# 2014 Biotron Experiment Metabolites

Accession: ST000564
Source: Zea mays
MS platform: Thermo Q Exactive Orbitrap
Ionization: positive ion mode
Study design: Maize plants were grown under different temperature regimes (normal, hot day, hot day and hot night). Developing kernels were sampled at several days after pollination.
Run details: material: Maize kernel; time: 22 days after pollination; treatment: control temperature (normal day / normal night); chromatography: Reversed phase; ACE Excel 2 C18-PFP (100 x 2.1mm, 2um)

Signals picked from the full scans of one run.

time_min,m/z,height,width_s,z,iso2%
8.05,83.0611,5.6e6,3,-,-
8.07,90.5265,1.0e7,3,-,-
8.08,111.0208,2.9e6,372,-,-
8.10,110.0206,1.3e7,17,-,-
8.11,102.0345,5.5e7,13,-,-
8.11,90.5265,1.0e7,3,-,-
8.11,81.5212,6.5e6,3,-,-
8.14,83.0611,6.0e6,3,-,-
8.15,275.0732,4.4e6,4,2,-
8.15,492.1471,2.3e6,4,1,4
8.21,338.1239,2.6e6,7,1,2
8.22,81.5211,6.8e6,4,-,-
8.22,83.0611,6.5e6,4,-,-
8.22,147.0310,2.0e6,280,-,-
8.26,90.5266,9.5e6,6,-,-
8.28,81.5212,7.0e6,5,-,-
8.31,90.5265,9.1e6,3,-,-
8.36,90.5265,9.3e6,3,-,-
8.37,81.5212,7.1e6,3,-,-
8.37,102.0345,5.9e7,11,-,-
8.40,90.5265,8.9e6,2,-,-
8.41,81.5212,7.1e6,4,-,-
8.41,102.0345,6.0e7,3,-,-
8.42,83.0612,6.2e6,4,-,-
8.46,81.5212,7.3e6,2,-,-
8.48,90.5266,9.3e6,2,-,-
8.50,83.0612,6.4e6,3,-,-
8.53,81.5212,7.6e6,2,-,-
8.55,81.5212,7.4e6,4,-,-
8.55,192.0658,2.9e6,4,1,-
8.55,194.1152,1.8e6,13,1,-
8.56,83.0612,6.8e6,4,-,-
8.58,90.5265,9.0e6,6,-,-
8.60,90.5265,9.2e6,3,-,-
8.62,81.5211,7.4e6,2,-,-
8.62,83.0611,6.9e6,3,-,-
8.66,81.5211,7.2e6,2,-,-
8.67,83.0611,6.8e6,3,-,-
8.71,83.0612,7.3e6,7,-,-
8.71,90.5266,8.8e6,3,-,-
8.71,81.5211,7.1e6,3,-,-
8.73,81.5211,7.2e6,1,-,-
8.76,90.5265,8.8e6,3,-,-
8.80,81.5212,7.1e6,2,-,-
8.82,83.0612,6.8e6,3,-,-
8.84,167.0131,6.7e6,339,-,-
8.85,102.0345,6.2e7,19,-,-
8.85,110.0206,1.4e7,36,-,-
8.86,81.5211,7.4e6,3,-,-
8.90,81.5211,7.1e6,2,-,-
8.91,185.1148,4.4e6,4,1,-
8.91,163.1329,2.3e6,4,1,-
8.92,83.0611,7.3e6,4,-,-
8.93,81.5211,7.4e6,2,-,-
8.94,90.5265,8.3e6,5,1,-
8.95,83.0611,7.6e6,5,-,-
8.98,81.5211,7.6e6,3,-,-
8.99,90.5266,8.3e6,3,-,-
9.02,102.0345,6.1e7,10,-,-
9.02,81.5211,7.4e6,2,-,-
9.05,239.0889,1.5e6,5,1,-
9.08,83.0611,8.7e6,7,-,-
9.08,90.5265,8.4e6,6,-,-
9.09,102.0345,6.1e7,4,1,-
9.11,102.0346,6.1e7,4,-,-
9.19,83.0611,7.7e6,5,-,-
9.21,110.0206,1.3e7,121,-,-
9.24,102.0345,6.2e7,11,-,-
9.24,90.5265,8.0e6,3,-,-
9.24,81.5211,7.6e6,5,-,-
9.26,81.5211,7.6e6,3,-,-
9.27,83.0611,8.3e6,3,-,-
9.27,90.5265,7.8e6,3,-,-
9.31,81.5211,7.2e6,3,-,-
9.31,104.0308,1.6e6,305,-,-
9.35,83.0611,7.8e6,3,-,-
9.40,83.0611,8.7e6,5,-,-
9.40,90.5265,7.8e6,5,-,-
9.43,81.5211,7.6e6,6,-,-
9.45,102.0345,6.1e7,8,-,-
9.45,102.5358,5.6e6,248,-,-
9.46,83.0611,8.5e6,2,-,-
9.49,83.0611,8.0e6,2,-,-
9.53,102.0345,6.3e7,4,-,-
9.58,81.5211,7.2e6,2,-,-
9.60,233.0989,2.0e6,4,2,-
9.60,212.5859,1.8e6,4,2,-
9.60,195.1383,1.5e6,4,1,-
9.62,83.0611,9.0e6,2,-,-
9.64,83.0611,9.0e6,2,-,-
9.64,81.5211,7.0e6,4,-,-
9.67,83.0611,9.0e6,3,-,-
9.70,102.0345,6.1e7,19,-,-
9.70,81.5210,7.3e6,4,-,-
9.71,90.5265,7.0e6,3,1,-
9.75,101.0719,2.9e6,72,1,-
9.76,83.0611,8.8e6,6,-,-
9.76,90.5265,7.0e6,2,-,-
9.76,81.5211,7.1e6,2,-,-
9.78,81.5211,7.3e6,5,-,-
9.78,90.5265,7.0e6,3,-,-
9.83,90.5266,6.7e6,3,-,-
9.85,83.0612,1.0e7,1,-,-
9.86,111.0396,8.4e6,344,-,-
9.87,83.0611,9.3e6,3,-,-
9.87,81.5211,7.0e6,2,-,-
9.90,90.5265,6.7e6,5,-,-
9.93,81.5210,7.2e6,3,-,-
9.96,90.5265,6.3e6,2,-,-
9.96,81.5211,6.9e6,2,-,-
9.97,83.0611,9.4e6,9,-,-
10.01,102.0345,6.2e7,17,-,-
10.01,81.5211,7.1e6,3,-,-
10.08,81.5211,7.0e6,3,-,-
10.10,90.5266,6.3e6,4,-,-
10.13,81.5211,7.0e6,5,-,-
10.14,94.0458,2.3e6,313,-,-
10.15,90.5266,6.1e6,3,-,-
10.17,102.0346,5.8e7,5,-,-
10.17,83.0611,9.8e6,2,-,-
10.19,90.5265,6.2e6,2,-,-
10.22,90.5265,6.2e6,4,-,-
10.23,81.5211,6.9e6,2,-,-
10.24,102.0345,5.8e7,3,-,-
10.26,83.0611,1.1e7,12,-,-
10.28,326.2323,4.0e6,4,1,2
10.28,269.1282,1.7e6,4,2,-
10.30,90.5265,5.9e6,3,1,-
10.31,81.5211,6.4e6,3,-,-
10.32,213.1463,2.4e6,4,1,-
10.35,83.0611,1.1e7,10,-,-
10.36,90.5265,5.9e6,4,-,-
10.37,81.5210,6.7e6,3,-,-
10.38,102.0345,5.8e7,13,-,-
10.40,81.5211,6.5e6,2,-,-
10.43,90.5265,5.8e6,5,-,-
10.45,81.5211,6.8e6,2,-,-
10.46,81.5211,6.6e6,1,-,-
10.47,83.0611,1.0e7,3,-,-
10.49,81.5211,6.8e6,3,-,-
10.50,102.0345,5.6e7,3,-,-
10.50,90.5266,5.7e6,6,-,-
10.51,101.0719,3.9e6,40,-,-
10.54,102.0346,5.7e7,4,-,-
10.54,81.5211,6.7e6,2,-,-
10.60,90.5266,5.5e6,2,-,-
10.61,81.5211,6.5e6,2,-,-
10.62,102.0346,5.5e7,8,-,-
10.67,90.5266,5.4e6,6,-,-
10.70,81.5212,6.4e6,5,-,-
10.74,81.5212,6.4e6,2,-,-
10.74,83.0612,1.1e7,15,-,-
10.75,102.0346,5.4e7,1,-,-
10.76,83.0612,1.1e7,4,-,-
10.77,81.5211,6.4e6,2,-,-
10.77,90.5266,5.3e6,5,-,-
10.81,81.5212,6.4e6,2,-,-
10.81,102.0346,5.4e7,12,-,-
10.81,83.0612,1.1e7,2,-,-
10.83,81.5211,6.1e6,1,-,-
10.85,81.5211,6.0e6,3,-,-
10.88,333.1046,5.7e6,9,1,3
10.90,90.5266,5.0e6,4,-,-
10.91,101.0719,4.6e6,7,1,-
10.92,81.5211,6.2e6,4,-,-
10.96,83.0612,1.2e7,8,-,-
10.97,102.0346,5.2e7,4,-,-
10.98,90.5266,5.1e6,3,-,-
10.99,101.0719,4.7e6,5,-,-
11.01,110.0208,1.0e7,91,-,-
11.01,101.0719,4.7e6,2,1,-
11.02,122.5477,1.8e7,266,-,-
11.02,123.0492,2.2e6,256,-,-
11.03,102.0346,4.9e7,3,-,-
11.05,83.0611,1.2e7,7,-,-
11.05,90.5266,4.8e6,15,-,-
11.05,81.5211,5.9e6,3,-,-
11.06,101.0719,4.6e6,4,1,-
11.09,81.5211,5.8e6,2,-,-
11.11,83.0612,1.2e7,4,-,-
11.13,81.5211,5.9e6,2,-,-
11.15,102.0345,4.8e7,3,-,-
11.15,101.0718,4.9e6,3,-,-
11.19,83.0611,1.2e7,5,-,-
11.19,102.0346,4.6e7,2,-,-
11.20,81.5211,5.6e6,2,-,-
11.22,81.5211,5.4e6,2,-,-
11.23,83.0611,1.2e7,1,-,-
11.25,81.5211,5.4e6,2,-,-
11.26,102.0346,4.8e7,6,-,-
11.26,90.5266,4.5e6,17,-,-
11.29,101.0719,5.0e6,7,1,-
11.32,83.0611,1.2e7,7,-,-
11.35,102.0346,4.6e7,5,-,-
11.35,101.0719,5.1e6,2,-,-
11.37,101.0719,5.3e6,3,-,-
11.41,81.5212,5.5e6,2,-,-
11.45,102.0346,4.4e7,5,-,-
11.45,81.5212,5.1e6,3,-,-
11.46,101.0720,5.3e6,1,-,-
11.49,83.0612,1.5e7,14,-,-
11.49,101.0719,5.6e6,4,-,-
11.50,102.0346,4.2e7,2,-,-
11.52,81.5212,5.3e6,3,-,-
11.53,102.0347,4.5e7,2,-,-
11.54,101.0720,5.5e6,2,-,-
11.55,81.5212,4.9e6,2,-,-
11.59,102.0347,4.2e7,6,-,-
11.59,81.5212,4.9e6,3,-,-
11.63,81.5212,4.8e6,1,-,-
11.70,101.0720,5.9e6,7,-,-
11.72,102.0347,3.9e7,5,-,-
11.75,90.5266,3.3e6,7,-,-
11.77,102.0346,3.8e7,9,-,-
11.80,101.0718,6.0e6,3,-,-
11.81,81.5212,4.3e6,3,-,-
11.87,101.0719,6.1e6,2,-,-
11.88,81.5212,4.2e6,2,-,-
11.88,90.5267,3.3e6,5,-,-
11.90,101.0718,6.4e6,3,-,-
11.91,81.5212,4.1e6,2,-,-
11.95,81.5212,4.0e6,4,-,-
11.97,90.5267,3.1e6,4,-,-
11.98,101.0718,6.2e6,5,-,-
11.99,83.0612,1.4e7,26,-,-
12.00,102.0346,3.3e7,5,-,-
12.01,81.5212,3.8e6,3,-,-
12.06,102.0346,3.2e7,3,-,-
12.06,90.5267,2.9e6,4,-,-
12.08,81.5212,3.8e6,5,-,-
12.09,101.0718,6.4e6,6,-,-
12.12,102.0346,3.0e7,1,-,-
12.12,101.0717,6.5e6,2,-,-
12.13,90.5266,2.8e6,28,-,-
12.14,102.0345,3.1e7,6,-,-
12.15,81.5211,3.6e6,2,-,-
12.18,81.5211,3.7e6,3,-,-
12.23,101.0718,7.0e6,2,-,-
12.24,102.0346,2.9e7,1,-,-
12.25,83.0612,1.3e7,3,-,-
12.35,83.0612,1.8e7,10,-,-
12.35,81.5212,3.2e6,2,-,-
12.38,81.5211,3.1e6,2,-,-
12.44,83.0612,1.6e7,3,-,-
12.44,101.0718,7.5e6,4,-,-
12.45,81.5211,2.9e6,2,-,-
12.46,83.0612,1.7e7,1,-,-
12.49,83.0612,1.8e7,3,-,-
12.49,101.0718,7.5e6,3,-,-
12.50,102.0344,2.4e7,5,-,-
12.53,81.5212,2.8e6,5,-,-
12.54,110.0207,5.6e6,17,-,-
12.57,83.0612,1.8e7,3,-,-
12.61,101.0717,7.6e6,6,-,-
12.62,102.0345,2.2e7,3,-,-
12.62,90.5266,1.9e6,16,-,-
12.67,101.0717,7.9e6,3,-,-
12.68,81.5211,2.4e6,4,-,-
12.69,200.2012,1.2e7,7,1,1
12.74,81.5211,2.2e6,13,-,-
12.76,102.0344,2.0e7,3,-,-
12.78,83.0612,2.5e7,11,-,-
12.84,83.0611,3.1e7,4,-,-
12.84,355.2842,2.4e6,4,1,3
12.84,101.0717,8.5e6,11,-,-
12.87,83.0612,3.9e7,3,-,-
12.87,101.0718,8.3e6,1,-,-
12.87,460.2705,3.6e6,5,1,5
12.87,473.2657,3.0e6,10,1,5
12.87,851.4002,1.8e6,5,1,15
12.87,415.2120,2.5e7,5,1,4
12.87,437.1941,1.6e7,8,1,4
12.87,432.2381,1.2e7,5,1,4
12.87,295.1907,1.8e6,5,1,2
12.87,268.1097,1.7e6,5,2,-
12.87,247.5967,1.7e6,5,2,-
12.87,119.0860,1.4e6,4,1,-
12.91,453.1675,1.6e6,12,-,-
12.94,102.0344,1.6e7,1,-,-
12.95,83.0612,2.6e7,1,-,-
12.95,81.5211,1.6e6,2,-,-
12.98,102.0344,1.5e7,3,-,-
13.00,478.2930,1.5e6,4,1,4
13.01,102.0343,1.5e7,3,-,-
13.02,355.2840,1.4e6,4,1,3
13.06,102.0343,1.5e7,2,-,-
13.06,81.5211,1.6e6,5,-,-
13.09,101.0717,8.8e6,15,-,-
13.11,83.0611,2.1e7,3,-,-
13.14,83.0612,2.2e7,2,-,-
13.14,81.5211,1.6e6,7,-,-
13.16,478.2930,3.6e6,4,1,4
13.17,83.0611,2.3e7,1,-,-
13.20,102.0344,1.3e7,6,-,-
13.22,521.3438,2.0e6,5,-,-
13.23,140.0684,1.5e6,102,1,-
13.24,83.0612,2.6e7,7,-,-
13.35,520.3402,1.1e7,6,1,5
13.35,542.3222,1.9e6,5,1,5
13.36,104.1076,3.2e6,9,-,-
13.36,83.0611,2.7e7,7,-,-
13.41,105.0429,3.7e6,166,-,-
13.43,101.0717,9.4e6,20,-,-
13.45,83.0612,2.5e7,3,-,-
13.46,102.0344,1.1e7,5,-,-
13.50,83.0611,2.5e7,2,-,-
13.52,101.0717,9.4e6,5,-,-
13.52,102.0344,1.0e7,5,-,-
13.52,195.1017,4.1e6,5,1,1
13.57,83.0611,2.7e7,10,-,-
13.57,101.0716,9.4e6,3,-,-
13.57,454.2927,3.0e6,4,1,4
13.60,101.0717,9.7e6,1,-,-
13.62,101.0717,9.6e6,2,-,-
13.62,102.0344,8.7e6,4,-,-
13.69,101.0717,9.8e6,5,-,-
13.70,105.0429,3.8e6,15,-,-
13.73,83.0611,2.7e7,5,-,-
13.74,101.0716,9.3e6,1,-,-
13.79,83.0612,2.9e7,2,-,-
13.83,83.0611,3.1e7,3,-,-
13.83,101.0717,1.0e7,5,-,-
13.83,518.3225,1.4e6,6,1,3
13.84,104.1077,3.1e6,9,1,-
13.85,496.3397,8.9e6,6,1,5
13.85,318.2406,2.0e6,5,-,-
13.85,296.2590,1.7e6,5,1,-
13.90,102.0344,6.1e6,3,-,-
13.93,101.0717,1.0e7,7,-,-
13.94,102.0344,6.0e6,4,-,-
13.97,101.0715,1.0e7,15,-,-
14.00,102.0344,5.7e6,24,-,-
14.01,83.0612,2.8e7,2,-,-
14.07,83.0612,3.0e7,3,-,-
14.08,83.0612,2.9e7,3,-,-
14.14,83.0612,2.9e7,2,-,-
14.27,101.0715,1.1e7,6,-,-
14.31,83.0612,3.2e7,10,-,-
14.33,101.0716,1.1e7,4,-,-
14.34,83.0611,3.1e7,2,-,-
14.35,105.0429,4.1e6,36,-,-
14.36,83.0611,3.2e7,1,-,-
14.39,83.0611,3.1e7,2,-,-
14.39,102.0344,3.2e6,28,-,-
14.42,83.0611,3.3e7,1,-,-
14.44,101.0716,1.1e7,6,-,-
14.44,105.0428,4.1e6,2,-,-
14.45,83.0611,3.3e7,3,-,-
14.49,105.0429,4.0e6,4,-,-
14.50,195.1747,1.6e6,5,1,-
14.51,83.0611,3.4e7,3,-,-
14.84,279.1590,1.5e6,6,1,2
14.96,101.0715,1.2e7,33,-,-
14.98,83.0612,3.5e7,29,-,-
14.98,105.0429,4.4e6,23,-,-
15.01,110.0206,6.4e6,254,-,-
15.14,83.0611,3.8e7,9,-,-
15.28,355.2842,4.6e6,5,1,3
15.29,83.0612,3.7e7,27,-,-
15.39,101.0715,1.2e7,23,-,-
15.50,105.0429,4.9e6,27,-,-
15.58,101.0715,1.3e7,14,-,-
15.64,83.0612,3.8e7,3,-,-
15.66,83.0611,3.7e7,5,-,-
15.78,105.0429,5.0e6,15,-,-
15.87,105.0428,4.8e6,4,-,-
16.00,105.0428,5.1e6,9,-,-
16.07,961.5869,1.6e6,12,-,-
16.07,616.5011,1.5e6,11,1,5
16.08,105.0429,5.0e6,5,-,-
16.10,615.4981,3.4e6,11,-,-
16.12,105.0429,4.9e6,1,-,-
16.39,83.0611,3.9e7,43,-,-
16.39,282.2795,3.9e6,6,1,2
16.43,808.5852,1.7e6,12,1,-
16.46,434.2305,3.2e6,81,-,-
16.65,101.0715,1.7e7,62,-,-
16.80,786.6023,6.0e6,151,1,-
16.80,758.5706,4.4e6,141,1,-
16.81,101.0715,2.7e7,10,-,-
16.83,83.0611,5.6e7,20,-,-
16.86,144.9824,1.8e6,151,-,-
16.87,740.5240,2.1e6,13,1,-
16.88,105.0429,1.3e7,19,-,-
16.90,84.0644,2.8e6,170,-,-
16.95,101.0715,3.0e7,12,-,-
16.96,105.0429,1.3e7,4,-,-
16.97,102.0748,1.5e6,23,1,-
16.99,83.0612,5.6e7,3,-,-
17.01,85.0769,3.7e7,1,-,-
17.01,111.0924,5.4e6,1,-,-
17.01,110.0719,5.2e6,1,1,-
17.01,87.0561,4.8e6,2,-,-
17.01,126.1031,4.5e6,1,-,-
17.01,97.0768,2.3e6,3,1,-
17.01,112.0875,2.0e6,1,-,-
17.01,128.0824,2.0e6,1,-,-
17.02,113.0715,3.5e7,3,-,-
17.02,140.0820,1.2e7,4,-,-
17.02,109.0765,2.6e6,3,-,-
